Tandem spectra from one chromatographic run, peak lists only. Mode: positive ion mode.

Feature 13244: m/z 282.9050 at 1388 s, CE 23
peaks <- data.frame(mz_values = c(53.0437, 85.9004, 100.8872, 150.1140, 163.9882, 188.9761, 213.0295, 252.9464, 265.7371),
  intensity_values = c(99, 91, 90, 90, 95, 96, 91, 90, 100))

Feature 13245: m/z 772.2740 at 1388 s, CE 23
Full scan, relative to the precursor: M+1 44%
peaks <- data.frame(mz_values = c(107.9666, 184.0737, 243.8360, 696.6020),
  intensity_values = c(84, 100, 62, 70))

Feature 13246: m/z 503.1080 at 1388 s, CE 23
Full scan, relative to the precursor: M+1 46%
peaks <- data.frame(mz_values = c(55.0851, 95.0027, 101.9199, 167.0181, 167.0553, 178.0583, 202.0656, 222.2272, 281.0507, 299.0625, 326.9407, 359.0298, 415.0363),
  intensity_values = c(22, 24, 28, 22, 36, 21, 38, 22, 47, 84, 25, 44, 100))

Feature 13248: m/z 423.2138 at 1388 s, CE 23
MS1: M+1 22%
peaks <- data.frame(mz_values = c(59.8978, 88.9779, 354.3313, 423.2141),
  intensity_values = c(8, 12, 8, 100))

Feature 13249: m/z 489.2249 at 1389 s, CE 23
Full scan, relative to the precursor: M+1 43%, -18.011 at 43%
peaks <- data.frame(mz_values = c(53.0815, 108.1408, 197.9888, 271.0750, 339.1449, 361.1466, 375.7218, 383.3011, 419.4718, 489.2249),
  intensity_values = c(7, 6, 7, 7, 6, 9, 7, 7, 6, 100))

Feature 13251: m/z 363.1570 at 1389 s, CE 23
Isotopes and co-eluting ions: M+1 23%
peaks <- data.frame(mz_values = c(124.9797, 173.1841, 202.0656, 233.0547, 264.8577, 332.9290, 338.2241, 363.1569),
  intensity_values = c(28, 29, 44, 38, 29, 32, 25, 100))

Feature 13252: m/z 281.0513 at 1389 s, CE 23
peaks <- data.frame(mz_values = c(54.9441, 69.0696, 107.9201, 281.0513),
  intensity_values = c(46, 50, 44, 100))

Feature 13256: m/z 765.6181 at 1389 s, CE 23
peaks <- data.frame(mz_values = c(80.9481, 90.9767, 184.0734, 187.8974, 278.9481, 466.3307, 549.5002, 765.6169),
  intensity_values = c(10, 9, 100, 11, 9, 11, 10, 23))

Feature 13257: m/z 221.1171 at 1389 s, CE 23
peaks <- data.frame(mz_values = c(90.9767, 99.1318, 114.9641, 138.1786, 182.9570, 195.9281, 197.0873, 212.0400, 221.1173),
  intensity_values = c(33, 8, 8, 7, 9, 7, 8, 8, 100))

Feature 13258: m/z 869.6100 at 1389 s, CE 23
peaks <- data.frame(mz_values = c(227.2424, 302.7682, 559.9558, 708.5403, 869.6168),
  intensity_values = c(21, 21, 20, 100, 33))

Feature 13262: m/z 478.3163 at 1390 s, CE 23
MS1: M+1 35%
peaks <- data.frame(mz_values = c(51.7113, 54.3693, 66.3839, 67.1061, 109.2765, 119.1721, 168.3377, 202.0657),
  intensity_values = c(64, 61, 57, 60, 60, 80, 57, 100))

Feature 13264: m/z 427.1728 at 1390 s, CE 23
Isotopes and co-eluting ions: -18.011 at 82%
peaks <- data.frame(mz_values = c(113.0861, 153.1802, 186.2216, 427.1709),
  intensity_values = c(21, 19, 22, 100))

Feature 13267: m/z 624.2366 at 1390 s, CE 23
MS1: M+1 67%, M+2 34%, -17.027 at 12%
peaks <- data.frame(mz_values = c(75.9119, 82.8864, 88.9780, 152.0460, 179.1593, 221.0848, 263.8458, 295.1029, 601.2453),
  intensity_values = c(54, 51, 58, 49, 59, 71, 56, 100, 60))

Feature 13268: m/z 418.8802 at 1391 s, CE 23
peaks <- data.frame(mz_values = c(85.9939, 99.0341, 190.9660, 203.0856, 293.9232, 362.0183, 391.9089),
  intensity_values = c(14, 16, 15, 100, 14, 16, 16))

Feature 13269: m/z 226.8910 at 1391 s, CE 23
peaks <- data.frame(mz_values = c(90.9767, 120.1139, 128.8658, 193.0913, 226.8912),
  intensity_values = c(100, 52, 57, 52, 88))

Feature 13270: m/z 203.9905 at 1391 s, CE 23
peaks <- data.frame(mz_values = c(77.0228, 77.9076, 154.1262, 203.9901),
  intensity_values = c(20, 18, 18, 100))

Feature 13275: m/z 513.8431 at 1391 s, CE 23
peaks <- data.frame(mz_values = c(61.9494, 104.0737, 118.1145, 346.7701),
  intensity_values = c(93, 100, 87, 80))

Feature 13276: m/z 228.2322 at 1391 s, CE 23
peaks <- data.frame(mz_values = c(69.3530, 94.6975, 119.8723, 150.4505, 157.5076, 209.1418, 228.2319),
  intensity_values = c(23, 16, 18, 18, 18, 21, 100))

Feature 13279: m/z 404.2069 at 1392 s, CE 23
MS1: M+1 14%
peaks <- data.frame(mz_values = c(50.0123, 80.0944, 142.0533, 290.1421, 321.9728),
  intensity_values = c(82, 83, 82, 100, 95))

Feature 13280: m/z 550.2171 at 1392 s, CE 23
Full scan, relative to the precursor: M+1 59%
peaks <- data.frame(mz_values = c(152.1159, 177.2086, 286.2429, 398.9305),
  intensity_values = c(95, 87, 100, 95))

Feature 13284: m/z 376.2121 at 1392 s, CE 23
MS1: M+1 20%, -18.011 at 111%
peaks <- data.frame(mz_values = c(70.9120, 73.9893, 81.0487, 102.9900, 103.8862, 169.9922, 228.9511, 325.9434),
  intensity_values = c(89, 90, 86, 90, 91, 100, 91, 100))

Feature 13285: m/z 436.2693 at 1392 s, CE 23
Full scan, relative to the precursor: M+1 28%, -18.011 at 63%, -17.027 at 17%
peaks <- data.frame(mz_values = c(70.9261, 71.0553, 183.0254, 374.2746),
  intensity_values = c(100, 76, 83, 93))

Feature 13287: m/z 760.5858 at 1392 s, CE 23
peaks <- data.frame(mz_values = c(80.9477, 83.0465, 90.1237, 114.9194, 171.8025, 184.0730, 225.0426, 239.0955, 281.0513, 282.0532, 283.0491, 299.0617, 300.0631, 301.0583, 355.0714, 356.0711, 357.0682, 359.0292, 416.0387, 417.0359, 429.0897, 430.0900, 431.0882, 504.1063, 505.1053, 760.5819),
  intensity_values = c(12, 11, 14, 14, 14, 64, 16, 20, 39, 18, 16, 100, 39, 66, 37, 14, 29, 22, 16, 25, 17, 24, 52, 16, 63, 21))

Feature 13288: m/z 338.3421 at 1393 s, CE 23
peaks <- data.frame(mz_values = c(80.0167, 111.0542, 286.1728, 307.9078, 338.3429),
  intensity_values = c(55, 58, 63, 61, 100))

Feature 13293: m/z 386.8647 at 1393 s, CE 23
peaks <- data.frame(mz_values = c(56.9452, 78.8273, 84.2559, 137.5693, 236.5083, 247.3415, 255.4863),
  intensity_values = c(92, 86, 88, 100, 83, 89, 96))

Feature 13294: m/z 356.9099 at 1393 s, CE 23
peaks <- data.frame(mz_values = c(67.0555, 90.9645, 218.2169, 253.0713, 287.0072),
  intensity_values = c(88, 82, 87, 85, 100))

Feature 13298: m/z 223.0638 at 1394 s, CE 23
peaks <- data.frame(mz_values = c(182.0910, 209.8843, 223.0638),
  intensity_values = c(24, 19, 100))

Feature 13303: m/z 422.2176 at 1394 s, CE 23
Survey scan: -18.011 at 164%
peaks <- data.frame(mz_values = c(104.9255, 106.0855, 202.0656, 236.0047, 242.8912, 405.4008),
  intensity_values = c(50, 56, 100, 57, 56, 64))

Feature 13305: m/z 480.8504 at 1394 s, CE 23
peaks <- data.frame(mz_values = c(53.6107, 55.1718, 55.2033, 69.8034, 70.0468, 75.4188, 88.1820, 90.3151, 98.1998, 191.9396, 204.6109, 218.3848, 256.9269),
  intensity_values = c(86, 85, 79, 95, 81, 95, 99, 99, 85, 81, 100, 88, 92))

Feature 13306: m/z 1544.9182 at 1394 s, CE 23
peaks <- data.frame(mz_values = c(157.1923, 171.5997, 202.0655, 245.2696, 267.2558, 343.7390, 350.4274, 381.6239, 686.0962),
  intensity_values = c(60, 62, 100, 59, 70, 61, 67, 60, 82))

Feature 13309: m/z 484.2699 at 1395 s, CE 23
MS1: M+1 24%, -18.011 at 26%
peaks <- data.frame(mz_values = c(52.9516, 70.9515, 79.0403, 156.8918, 166.7982, 346.8343, 364.4214, 455.1591, 484.2747),
  intensity_values = c(41, 40, 36, 40, 53, 48, 52, 42, 100))

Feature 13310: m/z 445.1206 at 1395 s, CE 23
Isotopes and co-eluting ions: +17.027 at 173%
peaks <- data.frame(mz_values = c(54.0999, 62.4401, 72.1243, 122.4350, 194.9111, 274.6043, 359.0276),
  intensity_values = c(71, 62, 71, 64, 64, 83, 100))

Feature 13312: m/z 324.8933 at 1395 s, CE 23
peaks <- data.frame(mz_values = c(50.0607, 50.1921, 60.4526, 61.8171, 63.7626, 65.5822, 76.5038, 84.0516, 87.3972, 92.4554, 171.6090),
  intensity_values = c(69, 100, 72, 81, 71, 79, 82, 86, 78, 78, 71))

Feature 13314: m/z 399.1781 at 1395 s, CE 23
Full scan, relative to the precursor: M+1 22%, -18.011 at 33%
peaks <- data.frame(mz_values = c(54.9875, 66.5834, 69.7790, 81.7976, 82.1958, 83.3169, 85.5654, 88.7760, 110.4604, 120.4443, 294.1119, 386.5717, 399.1776),
  intensity_values = c(2, 2, 2, 3, 2, 2, 2, 2, 2, 3, 2, 2, 100))

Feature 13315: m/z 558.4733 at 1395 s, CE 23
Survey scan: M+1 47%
peaks <- data.frame(mz_values = c(59.0459, 68.6402, 70.7654, 74.4480, 97.5861, 101.9436, 140.1257, 155.5966, 168.5290, 194.2710, 376.4719),
  intensity_values = c(75, 90, 82, 75, 85, 79, 76, 79, 100, 70, 79))

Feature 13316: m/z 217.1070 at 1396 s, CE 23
peaks <- data.frame(mz_values = c(99.9756, 137.9624, 155.0702, 217.1066),
  intensity_values = c(22, 17, 33, 100))

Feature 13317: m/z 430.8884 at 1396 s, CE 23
peaks <- data.frame(mz_values = c(202.0655, 305.9490, 323.1074, 324.7592, 360.0305, 361.0271, 372.7450),
  intensity_values = c(69, 39, 37, 38, 53, 100, 48))

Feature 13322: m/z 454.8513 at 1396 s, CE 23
peaks <- data.frame(mz_values = c(63.0361, 111.0595, 331.1882, 411.8962),
  intensity_values = c(100, 91, 90, 93))

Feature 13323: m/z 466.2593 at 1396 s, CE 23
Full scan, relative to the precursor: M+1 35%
peaks <- data.frame(mz_values = c(94.0128, 144.9385, 167.9662, 223.8771, 458.0252),
  intensity_values = c(80, 79, 85, 100, 90))

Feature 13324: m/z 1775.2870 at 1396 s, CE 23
peaks <- data.frame(mz_values = c(156.5609, 166.7764, 454.9406, 461.3416, 537.1370),
  intensity_values = c(85, 80, 100, 98, 88))

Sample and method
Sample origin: Homo sapiens
Instrument: Thermo Orbitrap Exploris 240
Preparation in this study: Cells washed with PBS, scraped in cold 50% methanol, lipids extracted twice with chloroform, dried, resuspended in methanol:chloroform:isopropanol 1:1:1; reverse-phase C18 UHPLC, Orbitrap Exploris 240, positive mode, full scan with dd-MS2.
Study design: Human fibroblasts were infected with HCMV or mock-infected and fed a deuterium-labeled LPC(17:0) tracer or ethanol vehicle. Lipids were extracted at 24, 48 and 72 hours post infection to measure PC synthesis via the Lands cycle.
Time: 72 hours post infection
Treatment: HCMV infection (TB40/E-GFP)
Material: cultured fibroblast cells
Strain: HFF-hTERT fibroblasts
Title: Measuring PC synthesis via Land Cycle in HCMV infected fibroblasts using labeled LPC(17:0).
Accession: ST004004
